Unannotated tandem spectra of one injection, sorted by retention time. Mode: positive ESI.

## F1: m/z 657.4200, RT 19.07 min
{"mz": [639.265, 640.228, 601.337, 627.440, 597.201, 611.340, 622.379, 341.316, 621.456, 299.216, 583.311, 537.289, 298.319, 641.336, 599.246, 540.497, 623.405, 626.690, 260.132, 526.351, 598.058, 259.199, 600.386, 579.347, 625.291, 389.262, 649.354, 401.202],
 "intensity": [10000, 4028, 1598, 1447, 1418, 1254, 944, 887, 750, 707, 686, 637, 609, 580, 547, 494, 453, 417, 383, 356, 352, 343, 334, 277, 214, 211, 209, 206]}

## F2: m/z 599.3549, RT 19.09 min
{"mz": [581.337, 582.262, 259.114, 313.230, 543.222, 563.418, 590.667, 539.441, 184.022, 339.261, 553.150, 487.238, 564.294, 569.243, 536.416, 470.277, 340.180, 377.280, 341.253, 307.213, 525.496, 555.429, 417.367, 526.333, 554.416, 265.103, 591.432, 501.391],
 "intensity": [10000, 8843, 3296, 3284, 2153, 1220, 1045, 847, 728, 697, 501, 446, 440, 418, 407, 406, 347, 319, 300, 288, 280, 273, 273, 270, 267, 266, 264, 260]}

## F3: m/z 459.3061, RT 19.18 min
{"mz": [383.250, 396.240, 442.287, 403.185, 325.165, 366.223, 290.085, 311.157, 339.191, 441.263, 353.180, 367.233, 413.252, 264.143, 308.159, 292.169, 219.089, 336.214, 233.135, 423.312, 399.218, 205.087],
 "intensity": [10000, 6606, 5762, 4604, 3394, 3193, 2930, 2881, 2625, 1694, 1110, 696, 636, 611, 601, 500, 410, 358, 323, 288, 266, 225]}

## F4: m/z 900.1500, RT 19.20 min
{"mz": [526.093, 524.119, 882.551, 525.116, 883.316, 340.051, 715.554, 854.235, 639.355, 341.894, 544.175, 542.185, 838.829, 552.341, 640.545, 881.536, 865.610, 799.469, 785.596, 830.400, 864.483, 341.136, 543.200, 841.606, 892.109, 844.496, 856.561, 867.424],
 "intensity": [10000, 8335, 3120, 2927, 2681, 1543, 944, 834, 795, 782, 649, 561, 518, 496, 428, 428, 395, 331, 327, 325, 323, 293, 273, 271, 253, 253, 251, 249]}

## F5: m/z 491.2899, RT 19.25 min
{"mz": [435.224, 473.294, 221.129, 417.227, 239.156, 455.312, 193.139, 447.335, 183.066, 399.194, 389.239, 435.828, 391.240, 407.348, 165.030, 463.302, 421.327],
 "intensity": [10000, 7031, 4050, 2930, 2632, 1943, 1824, 1509, 1226, 462, 385, 384, 352, 225, 223, 214, 212]}

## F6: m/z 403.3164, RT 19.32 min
{"mz": [333.203, 315.212, 251.122, 385.230, 347.126, 303.186, 343.211, 321.197, 329.176, 367.191],
 "intensity": [10000, 4978, 2834, 1475, 961, 882, 641, 465, 355, 202]}

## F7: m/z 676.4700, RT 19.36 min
{"mz": [184.072, 119.085, 120.088, 133.064, 268.124],
 "intensity": [10000, 4402, 1078, 381, 240]}

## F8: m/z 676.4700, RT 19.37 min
{"mz": [603.377, 659.445, 547.318, 546.294, 602.454, 641.443, 184.028, 564.258, 658.565, 585.442, 545.294, 676.463, 563.270, 601.502, 529.316, 584.451, 477.227, 528.407, 620.343, 259.117, 604.319],
 "intensity": [10000, 8970, 6079, 5391, 4819, 2891, 2500, 1776, 1561, 1448, 1283, 1037, 500, 468, 463, 335, 320, 250, 247, 229, 214]}

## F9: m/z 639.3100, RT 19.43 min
{"mz": [583.247, 219.173, 582.244, 527.184, 526.182, 583.359, 527.299, 394.088, 393.084, 525.177, 639.312, 395.090, 337.023, 470.120, 581.239, 338.026, 471.121, 339.027, 421.257, 260.171, 365.194, 259.168, 163.112, 469.115],
 "intensity": [10000, 8237, 5659, 4895, 3799, 2496, 1439, 1293, 894, 854, 804, 775, 677, 600, 544, 519, 506, 437, 366, 301, 284, 284, 201, 201]}

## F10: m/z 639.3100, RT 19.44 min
{"mz": [582.330, 583.227, 581.497, 527.309, 526.233, 584.128],
 "intensity": [10000, 7188, 1666, 630, 332, 239]}

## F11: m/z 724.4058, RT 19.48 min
{"mz": [364.212, 707.484, 706.460, 361.234, 675.517, 668.411, 690.477, 637.440, 689.519, 259.135, 692.508, 694.420, 473.321, 600.585, 539.470, 531.605, 664.478, 626.497, 681.538, 678.348, 583.509, 715.912, 573.405, 472.346, 674.582, 663.478, 688.075, 671.556],
 "intensity": [10000, 7749, 4915, 3179, 2008, 1851, 1632, 1625, 989, 777, 715, 665, 660, 547, 506, 502, 463, 443, 435, 413, 382, 375, 359, 355, 349, 348, 345, 288]}

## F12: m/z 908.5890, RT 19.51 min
{"mz": [891.674, 890.512, 872.394, 650.603, 648.660, 848.667, 824.431, 272.207, 873.686, 491.387, 863.350, 865.346, 534.208, 723.570, 574.632, 553.474, 787.958, 679.677, 778.743, 611.381, 647.607, 670.493, 613.299, 815.518, 838.008, 771.433, 810.376, 578.331],
 "intensity": [10000, 8057, 3787, 3591, 3465, 2894, 2539, 2479, 2391, 2135, 2016, 1971, 1956, 1921, 1878, 1824, 1790, 1691, 1567, 1532, 1485, 1480, 1281, 1269, 1245, 1226, 1196, 1189]}

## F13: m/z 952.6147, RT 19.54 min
{"mz": [934.553, 952.606, 935.661, 867.610, 917.590, 896.612, 892.596, 613.312, 906.478, 889.494, 692.636, 922.609, 908.691, 602.436, 880.402, 888.891, 688.474, 916.648, 779.343, 818.488, 316.269, 491.432, 920.723, 868.628, 744.453, 503.510, 533.348, 315.178],
 "intensity": [10000, 9966, 5977, 3223, 2817, 2632, 1783, 1288, 1123, 1115, 1038, 1029, 977, 920, 851, 833, 817, 804, 771, 697, 688, 670, 669, 649, 619, 617, 615, 612]}

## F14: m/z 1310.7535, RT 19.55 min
{"mz": [814.572, 1080.527, 1265.146, 1281.319, 1254.841, 773.733, 1272.638, 1065.717, 1195.593, 1026.542, 1211.398, 535.486, 695.410, 994.764, 1283.499, 1292.457],
 "intensity": [10000, 6976, 6493, 4715, 4539, 4268, 3465, 3326, 3047, 3041, 2668, 2336, 1956, 1944, 1769, 1736]}

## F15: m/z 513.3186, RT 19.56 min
{"mz": [209.071, 341.152, 495.344, 265.120, 457.249, 496.316, 191.045, 469.200, 415.216, 134.997, 421.220, 221.044, 494.341, 241.174, 467.207, 477.324, 173.092, 399.290, 439.234, 504.933, 453.243, 263.198, 443.258, 431.298, 288.325, 470.342, 397.263, 291.236],
 "intensity": [10000, 4536, 4316, 4014, 2456, 2230, 2172, 1996, 1562, 1342, 1250, 974, 949, 856, 817, 776, 747, 627, 500, 457, 442, 424, 346, 334, 332, 331, 310, 304]}

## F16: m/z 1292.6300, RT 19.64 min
{"mz": [1275.277, 1257.684, 815.397, 786.883, 1173.586, 658.295, 515.627, 793.226, 976.255, 1210.767, 831.417, 470.327, 1035.662, 1063.849, 1059.275, 1145.517, 435.241, 1156.750, 929.624, 853.451, 1236.924, 961.249, 1036.325, 936.624, 1248.817, 1073.632],
 "intensity": [10000, 8198, 6245, 5712, 4590, 4014, 3920, 3733, 3415, 3108, 3099, 2934, 2788, 2630, 2460, 2455, 2420, 2324, 2164, 2037, 1828, 1800, 1673, 1624, 1574, 1498]}

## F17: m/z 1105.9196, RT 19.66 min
{"mz": [1088.550, 1087.607, 1070.697, 1050.640, 1062.549, 1049.641, 1045.534, 469.218, 970.455, 662.567, 1031.684, 1042.604, 951.232, 1011.221, 1020.571, 871.439, 243.248, 828.626, 631.535, 1089.282, 780.489, 1059.618, 519.364, 1022.016, 602.370, 814.434, 747.499, 965.089],
 "intensity": [10000, 5867, 5666, 4300, 3745, 3399, 3344, 3023, 2855, 2853, 2753, 2642, 2603, 2568, 2406, 2392, 2387, 2246, 2239, 2179, 2128, 2104, 2053, 2010, 2000, 1869, 1854, 1846]}

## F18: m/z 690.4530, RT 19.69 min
{"mz": [617.303, 561.312, 681.626, 599.431, 673.437, 672.473, 505.195, 543.315, 655.471, 560.420, 569.320, 631.425, 184.146, 617.912, 341.916, 547.430, 659.799, 618.577],
 "intensity": [10000, 8965, 3411, 2040, 1785, 1033, 909, 712, 639, 571, 513, 485, 398, 366, 338, 333, 264, 222]}

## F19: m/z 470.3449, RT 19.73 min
{"mz": [452.341, 470.351, 270.242, 414.113, 288.181, 453.325, 451.383, 413.092, 432.334, 316.329, 434.316],
 "intensity": [10000, 8687, 5068, 1639, 660, 646, 447, 422, 316, 260, 204]}

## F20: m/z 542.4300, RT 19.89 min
{"mz": [542.430, 195.137, 359.225, 196.141, 360.227, 282.177, 358.221, 281.174, 104.070, 197.142, 283.178, 529.123, 113.908, 527.708, 365.797, 416.803, 97.070, 108.862, 343.036],
 "intensity": [10000, 3523, 2817, 2625, 1880, 1526, 1241, 1038, 719, 715, 620, 392, 342, 322, 315, 310, 284, 280, 271]}

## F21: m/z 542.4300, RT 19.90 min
{"mz": [359.187, 282.114, 358.193, 360.178, 281.113, 195.065, 196.073, 283.115, 525.322, 524.377, 523.450, 367.168, 197.072, 311.131, 341.147, 493.338, 486.266, 149.040, 507.310, 151.080, 139.003, 494.437, 310.129, 342.207, 167.134, 498.377, 497.392],
 "intensity": [10000, 5429, 5097, 4690, 4300, 2680, 1844, 1711, 1187, 965, 539, 476, 444, 364, 307, 279, 258, 244, 244, 234, 232, 223, 223, 219, 219, 219, 212]}

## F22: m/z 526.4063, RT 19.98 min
{"mz": [344.143, 385.235, 508.287, 509.331, 470.101, 326.140, 471.163, 211.015, 267.085, 345.161, 469.086, 365.156, 341.251, 270.207, 195.101],
 "intensity": [10000, 2847, 1835, 1707, 1239, 829, 735, 622, 414, 335, 299, 264, 230, 222, 213]}

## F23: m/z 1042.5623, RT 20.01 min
{"mz": [777.369, 493.235, 857.436, 289.103, 573.332, 1025.657, 927.490, 909.596, 737.504, 778.043, 1025.017, 609.351],
 "intensity": [10000, 4832, 2922, 1633, 1462, 812, 556, 377, 336, 268, 264, 210]}

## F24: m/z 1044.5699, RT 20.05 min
{"mz": [779.531, 778.429, 859.568, 494.337, 493.256, 495.290, 1027.580, 289.152, 858.425, 574.399, 777.501, 290.236, 929.552, 575.440, 1009.651, 911.499, 573.365, 1026.404, 819.565, 291.189, 739.376, 738.417, 549.470],
 "intensity": [10000, 5713, 3315, 3306, 2498, 2157, 1870, 1832, 1759, 1337, 1326, 1082, 781, 627, 563, 549, 500, 293, 281, 275, 258, 255, 201]}

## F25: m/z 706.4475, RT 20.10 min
{"mz": [577.280, 183.991, 688.469, 521.301, 689.517, 559.339, 633.421, 565.393, 576.659, 671.369, 632.672, 670.336, 185.156, 349.340, 646.346, 614.646, 441.395, 549.214, 619.276, 615.425, 634.357, 660.394, 697.199],
 "intensity": [10000, 6577, 2976, 2307, 1646, 1290, 867, 719, 630, 562, 513, 373, 354, 298, 294, 280, 262, 260, 242, 228, 227, 226, 217]}

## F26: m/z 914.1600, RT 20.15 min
{"mz": [540.107, 538.116, 897.245, 539.080, 896.267, 558.106, 556.045, 340.019, 654.516, 342.170, 617.431, 341.098, 829.624, 653.551, 510.150, 512.252, 877.076, 827.812, 661.446, 556.898],
 "intensity": [10000, 7095, 2324, 2058, 1381, 966, 954, 707, 596, 518, 409, 399, 310, 277, 262, 254, 245, 234, 226, 217]}

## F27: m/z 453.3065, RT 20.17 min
{"mz": [417.311, 435.293, 365.197, 371.205, 383.199, 397.213, 436.318, 329.219, 418.315, 379.210, 434.390, 341.260, 351.247, 366.232, 384.173, 393.291, 425.361, 372.236, 340.279, 409.108, 421.280, 369.243, 407.302, 229.132, 353.244, 415.376, 411.263, 416.347],
 "intensity": [10000, 9429, 6193, 4679, 4516, 3682, 2505, 2034, 1751, 1108, 733, 659, 630, 626, 619, 616, 584, 582, 543, 483, 478, 430, 428, 418, 417, 392, 334, 322]}

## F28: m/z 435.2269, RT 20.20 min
{"mz": [379.126, 361.126, 323.087, 417.212, 305.044, 379.731],
 "intensity": [10000, 2500, 1874, 1403, 440, 430]}

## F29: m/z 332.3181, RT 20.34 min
{"mz": [332.316, 122.005, 284.258, 314.270, 240.227, 270.243, 313.251, 236.133, 271.222, 276.131, 261.168, 91.118, 296.345, 315.290, 269.256, 118.137, 86.063, 297.302, 304.273, 238.168, 262.235, 252.251, 272.277],
 "intensity": [10000, 2284, 1899, 1718, 1343, 423, 292, 254, 146, 142, 127, 118, 115, 108, 105, 102, 84, 77, 68, 68, 66, 65, 63]}

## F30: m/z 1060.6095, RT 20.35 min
{"mz": [833.462, 819.507, 549.321, 535.367, 1043.593, 265.178, 251.145, 777.405, 1042.528, 741.497, 609.379, 493.283, 327.260, 1039.137, 779.479, 1025.641, 793.485, 820.437, 611.425, 987.453],
 "intensity": [10000, 9336, 2881, 2001, 1732, 751, 499, 487, 443, 426, 285, 278, 276, 276, 263, 253, 249, 224, 214, 203]}

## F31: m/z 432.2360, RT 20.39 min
{"mz": [415.234, 414.303, 289.103, 361.307, 320.910, 349.296, 322.910, 376.276, 273.201, 270.288, 403.340, 362.212, 404.277, 279.162, 395.289, 331.232, 350.256, 397.342, 317.254, 396.362, 316.349, 288.275, 271.275, 375.246, 387.343, 386.415, 344.079, 416.100],
 "intensity": [10000, 4382, 3977, 2094, 2029, 1749, 1577, 1541, 1311, 1094, 991, 908, 685, 672, 630, 629, 616, 591, 576, 575, 548, 536, 536, 508, 478, 473, 464, 436]}

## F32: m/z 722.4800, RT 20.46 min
{"mz": [176.992, 705.460, 662.454, 291.144, 704.509, 335.196, 221.059, 309.107, 661.542],
 "intensity": [10000, 5820, 1418, 890, 570, 410, 404, 331, 208]}

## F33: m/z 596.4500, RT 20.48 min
{"mz": [337.160, 414.223, 281.099, 578.332, 237.052, 338.205, 579.357, 293.150, 140.979, 304.249, 455.388, 510.419, 286.285],
 "intensity": [10000, 2917, 2039, 983, 659, 486, 372, 357, 321, 282, 262, 222, 211]}

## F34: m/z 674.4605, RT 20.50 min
{"mz": [657.327, 601.221, 656.273, 545.254, 639.424, 475.232, 583.335, 184.029, 644.252, 618.239, 665.569, 614.567, 615.447, 489.397, 638.517, 576.525, 533.372, 628.465, 655.616, 587.358, 364.220, 646.249, 658.281, 582.349, 200.158, 613.400, 631.388, 603.892],
 "intensity": [10000, 7534, 4929, 3728, 3037, 1786, 1644, 1299, 1145, 776, 773, 617, 610, 585, 554, 502, 444, 435, 435, 420, 379, 372, 368, 365, 364, 338, 329, 328]}

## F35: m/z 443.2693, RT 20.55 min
{"mz": [387.198, 443.270, 425.285, 388.196, 288.265, 426.240, 289.235, 407.254, 369.216, 383.182, 424.370, 373.179, 270.319, 386.232, 316.230, 397.267, 415.330, 317.172, 331.163],
 "intensity": [10000, 9863, 3281, 1473, 1101, 393, 347, 322, 314, 298, 294, 285, 268, 263, 251, 249, 248, 230, 226]}

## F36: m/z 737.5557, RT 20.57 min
{"mz": [719.456, 720.532, 639.532, 263.180, 701.419, 552.467, 693.507, 677.567, 495.401, 453.208, 184.042, 681.422, 472.255, 471.179, 691.330, 591.222, 707.502, 235.105, 291.208, 292.234, 397.152, 721.375, 608.296, 728.874, 299.159, 596.614, 699.503, 676.498],
 "intensity": [10000, 9067, 3347, 3040, 2443, 2435, 2159, 2084, 2048, 1614, 1575, 1556, 1545, 1445, 1373, 1277, 1261, 1203, 1191, 1086, 1068, 1064, 972, 917, 889, 864, 845, 836]}

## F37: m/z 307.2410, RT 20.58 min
{"mz": [251.086, 201.123, 145.063, 195.095, 289.222, 201.825, 249.172, 290.238],
 "intensity": [10000, 6401, 2140, 1672, 638, 377, 343, 205]}

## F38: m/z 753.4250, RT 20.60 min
{"mz": [379.317, 736.423, 735.451, 361.307, 392.224, 393.318, 339.945, 655.587, 362.265, 612.559, 717.496, 723.363, 718.345, 364.233, 709.540, 597.461, 707.436, 725.270, 710.316, 365.281, 389.333, 692.713, 719.586, 469.256, 693.488, 613.665, 390.357, 549.432],
 "intensity": [10000, 4717, 4331, 3979, 3027, 2642, 2225, 1060, 771, 578, 546, 546, 539, 523, 516, 451, 339, 327, 318, 314, 313, 283, 270, 256, 250, 250, 237, 217]}

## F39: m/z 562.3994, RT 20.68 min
{"mz": [545.345, 544.326, 380.213, 303.099, 390.304, 527.351, 475.103, 421.398, 553.768, 364.247, 461.317, 518.449, 506.334, 419.303, 503.343, 286.300, 353.399, 426.340, 489.279, 488.350, 526.438, 534.406, 524.449, 516.419, 418.210, 352.284, 502.343, 401.097],
 "intensity": [10000, 6953, 4878, 3081, 2629, 2144, 1522, 1366, 1203, 992, 956, 934, 840, 762, 759, 623, 576, 547, 531, 523, 505, 478, 446, 432, 425, 413, 408, 397]}

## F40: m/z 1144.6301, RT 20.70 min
{"mz": [1127.534, 879.472, 857.500, 839.421, 595.362, 909.523, 1029.583, 741.448, 573.397, 1011.600, 325.181, 289.164, 1109.718, 457.272, 609.286, 1113.175, 990.256, 803.521, 1125.710, 1128.249, 519.363, 777.387, 782.458],
 "intensity": [10000, 5161, 3838, 1760, 1641, 1498, 1102, 656, 600, 545, 524, 494, 479, 369, 335, 270, 267, 251, 247, 235, 224, 208, 205]}

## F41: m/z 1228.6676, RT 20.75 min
{"mz": [1117.629, 987.507, 833.468, 703.406, 549.306, 419.222, 853.544, 609.396, 569.327, 1077.664, 793.367, 1025.621, 265.169, 988.124, 325.153, 893.561, 327.320, 1183.714, 1211.915, 285.145],
 "intensity": [10000, 9409, 9165, 3291, 3257, 1736, 1516, 702, 674, 654, 481, 456, 372, 355, 344, 314, 273, 246, 233, 208]}

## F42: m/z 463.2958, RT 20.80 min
{"mz": [407.235, 389.214, 445.289, 351.172, 463.297, 333.168, 435.300],
 "intensity": [10000, 6392, 5430, 435, 345, 301, 236]}

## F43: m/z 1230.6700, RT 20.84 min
{"mz": [1119.689, 989.541, 834.533, 835.512, 550.429, 1118.576, 988.517, 704.394, 705.417, 833.504, 1079.636, 549.593, 1195.756, 610.459, 854.582, 1078.844, 570.140, 419.221, 1161.674, 1212.071, 987.560, 855.538, 1185.718, 1190.817, 551.414, 1212.962, 909.669, 1144.774],
 "intensity": [10000, 6152, 5317, 4331, 2822, 2380, 2051, 1818, 1378, 1372, 1028, 1016, 974, 845, 760, 713, 696, 635, 629, 578, 551, 543, 531, 499, 483, 473, 470, 432]}

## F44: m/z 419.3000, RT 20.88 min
{"mz": [363.154, 204.105, 203.096, 260.167, 259.161, 147.033, 401.261, 148.011, 356.240, 346.220, 345.174, 318.193, 269.192],
 "intensity": [10000, 8843, 7207, 6084, 2527, 1080, 777, 662, 603, 410, 250, 231, 210]}

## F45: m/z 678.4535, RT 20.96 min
{"mz": [177.025, 661.449, 184.024, 618.426, 291.197, 660.488, 678.456, 335.319],
 "intensity": [10000, 4092, 1181, 652, 516, 371, 346, 285]}

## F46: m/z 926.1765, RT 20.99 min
{"mz": [552.158, 570.127, 909.091, 339.975, 665.565, 666.529, 524.158],
 "intensity": [10000, 1158, 1036, 906, 426, 285, 253]}

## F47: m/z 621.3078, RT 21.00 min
{"mz": [565.267, 566.252, 603.447, 415.085],
 "intensity": [10000, 2890, 322, 218]}

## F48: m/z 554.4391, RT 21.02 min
{"mz": [554.436, 372.205, 295.137, 536.456, 413.243, 537.433, 510.389, 356.208, 506.426, 209.170, 267.251, 354.198, 296.091, 511.256, 428.308, 270.210, 149.064, 341.149, 518.501],
 "intensity": [10000, 9658, 9219, 3186, 2006, 1594, 461, 444, 414, 317, 293, 270, 242, 238, 228, 224, 211, 205, 199]}

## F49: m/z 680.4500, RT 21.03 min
{"mz": [183.982, 177.024, 662.407, 663.493, 178.095, 680.460, 650.228, 645.307, 624.357],
 "intensity": [10000, 1148, 1008, 967, 797, 537, 227, 223, 210]}

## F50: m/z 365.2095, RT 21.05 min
{"mz": [309.113, 347.232, 308.063, 329.214, 337.210, 253.042, 348.250, 299.231, 307.119, 294.940, 327.171, 319.161, 291.250, 323.211, 321.305, 330.307, 267.229, 239.095, 305.257, 205.218, 203.162, 123.026, 200.997],
 "intensity": [10000, 5337, 1448, 1115, 1025, 931, 847, 608, 550, 547, 532, 493, 392, 388, 367, 266, 263, 261, 255, 235, 231, 221, 221]}

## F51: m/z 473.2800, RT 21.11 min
{"mz": [389.205, 311.098, 455.241, 417.195, 399.194, 323.102, 163.093],
 "intensity": [10000, 2339, 2172, 2074, 657, 470, 263]}

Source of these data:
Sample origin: Homo sapiens
Instrument: LTQ Orbitrap Velos
Preparation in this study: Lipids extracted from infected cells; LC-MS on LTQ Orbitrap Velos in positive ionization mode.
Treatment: icSARS-CoV delta ORF6 mutant infection
Method: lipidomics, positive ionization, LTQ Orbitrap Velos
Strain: 2B4
Material: cells
Dose: MOI 5
Time: 72 h post-infection
Dataset: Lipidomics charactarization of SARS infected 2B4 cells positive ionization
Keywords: proteomics
Accession: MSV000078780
